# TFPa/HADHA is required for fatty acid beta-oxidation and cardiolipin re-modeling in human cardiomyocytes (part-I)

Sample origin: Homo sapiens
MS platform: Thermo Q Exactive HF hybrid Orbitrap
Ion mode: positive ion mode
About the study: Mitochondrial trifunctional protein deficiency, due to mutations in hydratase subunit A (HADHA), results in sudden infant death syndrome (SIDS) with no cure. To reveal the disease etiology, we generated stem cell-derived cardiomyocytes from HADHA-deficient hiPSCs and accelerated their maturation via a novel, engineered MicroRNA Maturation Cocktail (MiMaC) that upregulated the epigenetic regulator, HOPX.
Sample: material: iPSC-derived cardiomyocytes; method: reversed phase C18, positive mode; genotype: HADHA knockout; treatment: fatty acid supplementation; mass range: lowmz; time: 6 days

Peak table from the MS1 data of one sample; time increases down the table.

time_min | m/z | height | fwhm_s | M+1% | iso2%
1.12 | 185.1072 | 2.0e5 | 2 | - | -
1.12 | 437.3908 | 1.9e5 | 2 | - | -
1.13 | 466.2923 | 8.9e5 | 3 | - | -
1.13 | 345.3474 | 7.9e5 | 2 | - | -
1.13 | 488.2753 | 3.5e5 | 2 | - | -
1.15 | 284.2945 | 6.2e5 | 3 | 19 | -
1.16 | 466.3529 | 5.4e5 | 3 | 29 | -
1.16 | 276.2322 | 2.2e5 | 3 | - | -
1.16 | 298.3469 | 1.8e5 | 2 | - | -
1.17 | 386.3262 | 1.2e6 | 3 | 27 | -
1.17 | 170.1174 | 2.7e5 | 3 | - | -
1.18 | 322.2714 | 1.4e6 | 3 | 20 | -
1.18 | 214.1017 | 4.9e5 | 4 | - | -
1.18 | 172.1331 | 3.7e5 | 3 | - | -
1.18 | 350.2298 | 2.6e5 | 3 | - | -
1.18 | 472.3417 | 2.3e5 | 5 | 40 | -
1.18 | 356.3158 | 2.1e5 | 2 | - | -
1.19 | 373.3057 | 1.4e6 | 3 | 19 | -
1.19 | 342.3101 | 2.8e5 | 2 | - | -
1.19 | 233.1120 | 2.5e5 | 7 | - | -
1.19 | 282.2789 | 2.3e6 | 3 | 20 | -
1.19 | 343.3317 | 2.2e6 | 6 | 21 | -
1.19 | 320.2557 | 1.2e6 | 6 | 19 | -
1.19 | 345.3474 | 9.5e5 | 3 | 20 | -
1.19 | 530.2875 | 5.2e5 | 2 | 32 | -
1.19 | 182.1539 | 4.2e5 | 2 | - | -
1.19 | 212.1646 | 3.1e5 | 2 | - | -
1.20 | 247.2266 | 9.3e5 | 2 | 14 | -
1.20 | 492.3679 | 7.1e5 | 3 | 40 | -
1.20 | 264.2531 | 3.9e5 | 2 | - | -
1.20 | 210.1487 | 3.0e5 | 2 | - | -
1.20 | 250.1412 | 2.3e5 | 2 | - | -
1.21 | 341.3160 | 1.9e6 | 3 | 19 | -
1.21 | 430.3523 | 1.1e6 | 3 | 29 | -
1.21 | 292.2843 | 2.6e5 | 2 | - | -
1.21 | 383.3633 | 2.6e5 | 3 | - | -
1.22 | 446.3239 | 1.9e5 | 3 | - | -
1.23 | 488.2743 | 1.5e6 | 3 | 27 | -
1.23 | 510.2566 | 8.5e5 | 3 | 23 | -
1.23 | 496.3394 | 1.1e6 | 2 | 31 | -
1.23 | 568.2152 | 2.5e5 | 3 | - | -
1.26 | 321.2593 | 1.0e6 | 5 | - | -
1.26 | 172.1331 | 9.8e5 | 3 | 10 | -
1.26 | 386.3827 | 3.3e5 | 6 | - | -
1.26 | 339.3006 | 2.9e5 | 5 | - | -
1.26 | 436.3416 | 2.7e5 | 3 | - | -
1.26 | 299.2578 | 1.9e5 | 2 | - | -
1.27 | 282.2789 | 1.0e6 | 3 | 22 | -
1.27 | 345.3481 | 5.0e5 | 2 | - | -
1.27 | 322.2717 | 3.3e5 | 3 | - | -
1.27 | 281.2477 | 2.6e5 | 2 | - | -
1.29 | 466.3527 | 3.1e5 | 3 | 40 | -
1.29 | 593.4525 | 2.3e5 | 3 | 34 | -
1.29 | 474.3577 | 6.8e5 | 2 | 46 | -
1.29 | 278.8932 | 2.2e5 | 16 | - | -
1.30 | 385.3786 | 1.4e6 | 5 | - | -
1.30 | 342.3114 | 1.4e6 | 5 | 10 | -
1.30 | 263.2368 | 6.3e5 | 5 | 17 | -
1.30 | 412.3419 | 6.2e5 | 3 | 21 | -
1.30 | 399.3941 | 4.7e5 | 5 | 25 | -
1.30 | 336.2298 | 3.1e5 | 5 | - | -
1.30 | 357.3217 | 2.9e5 | 5 | - | -
1.30 | 343.3131 | 2.4e5 | 5 | - | -
1.31 | 156.1382 | 6.5e5 | 5 | 6 | -
1.31 | 345.3377 | 2.7e5 | 5 | - | -
1.32 | 327.1521 | 3.3e5 | 3 | - | -
1.32 | 371.3630 | 2.8e5 | 5 | - | -
1.32 | 308.2948 | 2.1e5 | 3 | - | -
1.33 | 302.3052 | 6.4e5 | 3 | 20 | -
1.36 | 518.3216 | 9.4e5 | 3 | 24 | -
1.36 | 436.3420 | 2.4e5 | 4 | 24 | -
1.36 | 198.1766 | 2.2e5 | 7 | - | -
1.38 | 522.3552 | 1.3e6 | 3 | 30 | 5
1.39 | 332.3310 | 1.2e6 | 2 | 24 | -
1.39 | 454.2925 | 2.2e5 | 3 | - | -
1.40 | 330.3365 | 2.3e5 | 3 | - | -
1.43 | 446.3236 | 4.3e5 | 2 | - | -
1.43 | 135.0837 | 1.9e5 | 5 | - | -
1.44 | 159.0110 | 2.1e5 | 7 | - | -
1.44 | 216.9226 | 2.0e5 | 13 | - | -
1.44 | 214.1017 | 6.7e5 | 8 | - | -
1.44 | 214.0989 | 6.1e5 | 4 | - | -
1.45 | 422.3242 | 5.9e5 | 3 | - | -
1.45 | 278.2477 | 2.1e5 | 3 | - | -
1.45 | 146.0634 | 2.0e5 | 18 | - | -
1.46 | 216.0948 | 6.0e5 | 14 | - | -
1.46 | 138.0912 | 2.2e5 | 3 | - | -
1.48 | 228.2321 | 1.5e6 | 3 | - | -
1.48 | 153.0909 | 1.4e6 | 2 | - | -
1.48 | 417.3681 | 1.2e6 | 2 | - | -
1.48 | 374.3011 | 9.2e5 | 2 | - | -
1.48 | 194.1153 | 8.3e5 | 2 | - | -
1.48 | 135.0804 | 7.9e5 | 3 | - | -
1.48 | 188.1279 | 6.2e5 | 2 | - | -
1.48 | 155.1065 | 5.7e5 | 2 | - | -
1.48 | 142.1226 | 4.3e5 | 2 | - | -
1.48 | 152.1069 | 4.2e5 | 2 | - | -
1.48 | 144.9821 | 3.1e5 | 58 | - | -
1.48 | 214.1799 | 2.8e5 | 1 | - | -
1.48 | 125.0961 | 2.5e5 | 2 | - | -
1.48 | 347.2901 | 2.1e5 | 2 | - | -
1.48 | 368.2199 | 2.0e5 | 2 | - | -
1.49 | 431.3839 | 4.6e5 | 2 | - | -
1.49 | 312.2530 | 3.2e5 | 2 | - | -
1.49 | 390.2638 | 1.9e5 | 2 | - | -
1.50 | 466.3499 | 7.5e5 | 2 | 25 | -
1.50 | 474.3574 | 3.5e5 | 4 | 33 | -
1.50 | 280.2634 | 2.6e5 | 4 | - | -
1.50 | 544.3373 | 2.6e5 | 2 | - | -
1.51 | 214.1010 | 5.8e5 | 5 | - | -
1.51 | 152.0473 | 4.1e5 | 81 | - | -
1.53 | 294.2427 | 5.5e5 | 3 | - | -
1.53 | 360.2532 | 3.9e5 | 3 | 26 | -
1.53 | 339.3004 | 2.5e5 | 3 | - | -
1.53 | 278.2478 | 2.0e5 | 4 | - | -
1.54 | 532.3371 | 1.9e5 | 2 | 40 | -
1.54 | 304.2483 | 1.9e5 | 2 | - | -
1.54 | 480.3447 | 5.3e5 | 3 | 24 | -
1.54 | 480.3088 | 3.4e5 | 3 | 25 | -
1.57 | 256.2997 | 1.8e6 | 3 | 16 | -
1.57 | 494.3840 | 4.5e5 | 3 | 36 | -
1.57 | 412.3418 | 6.1e5 | 3 | 24 | -
1.57 | 286.3104 | 2.2e5 | 2 | - | -
1.58 | 214.1017 | 4.8e5 | 3 | - | -
1.58 | 374.3006 | 4.7e5 | 4 | - | -
1.58 | 330.2426 | 4.6e5 | 2 | 26 | -
1.59 | 352.2453 | 1.4e6 | 3 | 23 | -
1.59 | 153.0909 | 3.3e5 | 2 | - | -
1.59 | 270.3153 | 2.2e5 | 2 | - | -
1.60 | 188.1280 | 1.6e6 | 2 | 11 | -
1.60 | 438.2974 | 1.5e6 | 3 | 19 | -
1.60 | 170.1174 | 9.8e5 | 2 | - | -
1.60 | 417.3688 | 5.2e5 | 3 | - | -
1.60 | 155.1065 | 4.8e5 | 3 | - | -
1.60 | 142.1226 | 4.3e5 | 2 | - | -
1.60 | 460.2788 | 3.3e5 | 2 | - | -
1.60 | 431.3835 | 2.9e5 | 2 | - | -
1.60 | 431.1236 | 2.6e5 | 3 | - | -
1.60 | 872.6956 | 2.1e5 | 3 | - | -
1.61 | 448.3395 | 9.2e5 | 3 | 29 | -
1.61 | 482.3589 | 5.7e5 | 2 | - | -
1.61 | 304.2998 | 3.3e5 | 2 | - | -
1.61 | 198.1766 | 2.2e5 | 8 | - | -
1.61 | 214.1052 | 4.5e5 | 5 | - | -
1.63 | 164.9300 | 2.0e5 | 4 | - | -
1.64 | 476.3730 | 1.0e6 | 3 | 34 | -
1.65 | 216.0957 | 3.0e5 | 4 | - | -
1.65 | 254.2479 | 2.6e5 | 2 | - | -
1.65 | 538.3503 | 2.5e5 | 3 | - | -
1.66 | 438.3575 | 4.4e5 | 3 | 34 | -
1.67 | 213.2307 | 2.5e5 | 4 | - | -
1.67 | 326.3781 | 2.2e5 | 2 | - | -
1.68 | 414.3575 | 8.8e5 | 3 | 28 | -
1.68 | 590.2958 | 5.8e5 | 3 | 26 | 30
1.68 | 127.5862 | 5.5e5 | 3 | - | -
1.68 | 127.5893 | 3.3e5 | 3 | - | -
1.68 | 600.3246 | 2.4e5 | 3 | - | -
1.68 | 198.1766 | 2.4e5 | 4 | - | -
1.68 | 648.2545 | 2.0e5 | 3 | 21 | 68
1.70 | 468.3683 | 6.6e5 | 3 | 24 | -
1.71 | 346.2396 | 2.3e5 | 3 | - | -
1.71 | 214.0991 | 4.7e5 | 7 | - | -
1.71 | 280.2635 | 2.9e5 | 7 | 24 | -
1.72 | 395.3995 | 1.0e6 | 3 | 30 | -
1.72 | 214.1017 | 6.4e5 | 12 | - | -
1.72 | 259.1473 | 3.7e5 | 13 | 19 | -
1.73 | 214.0705 | 2.0e5 | 8 | - | -
1.75 | 464.3135 | 5.6e5 | 4 | 33 | -
1.75 | 508.3759 | 1.9e5 | 3 | 30 | -
1.78 | 330.3366 | 2.4e5 | 3 | 20 | -
1.79 | 414.3576 | 1.3e6 | 3 | 28 | -
1.81 | 198.1766 | 2.2e5 | 9 | - | -
1.82 | 496.3994 | 2.1e5 | 3 | 27 | -
1.87 | 364.2161 | 3.7e5 | 3 | - | -
1.87 | 184.1696 | 3.3e5 | 3 | - | -
1.87 | 224.2007 | 3.2e5 | 4 | - | -
1.87 | 210.1851 | 3.0e5 | 3 | - | -
1.87 | 367.3679 | 2.7e5 | 4 | - | -
1.87 | 156.1383 | 2.4e5 | 3 | - | -
1.87 | 182.1540 | 2.0e5 | 3 | - | -
1.87 | 142.1227 | 2.0e5 | 3 | - | -
1.87 | 135.0837 | 1.9e5 | 6 | - | -
1.87 | 412.1456 | 1.9e5 | 3 | - | -
1.88 | 245.2264 | 1.2e6 | 3 | 22 | -
1.88 | 297.2900 | 8.8e5 | 3 | 24 | -
1.88 | 324.3008 | 6.1e5 | 4 | 29 | -
1.88 | 318.2192 | 4.6e5 | 4 | 21 | -
1.88 | 381.3839 | 3.2e5 | 3 | 16 | -
1.88 | 170.1539 | 2.6e5 | 2 | - | -
1.88 | 581.5013 | 2.6e5 | 2 | - | -
1.88 | 214.0800 | 6.2e5 | 8 | - | -
1.88 | 214.0739 | 3.1e5 | 24 | - | -
1.88 | 340.2956 | 2.2e5 | 4 | - | -
1.91 | 524.3711 | 2.4e5 | 3 | 44 | -
1.93 | 401.2663 | 1.3e6 | 3 | 26 | -
1.94 | 440.3732 | 2.0e5 | 5 | - | -
1.94 | 198.1767 | 2.3e5 | 17 | - | -
1.95 | 476.3733 | 2.9e5 | 4 | 38 | -
1.97 | 258.0975 | 2.1e5 | 49 | - | -
1.98 | 302.2454 | 2.0e6 | 4 | 21 | -
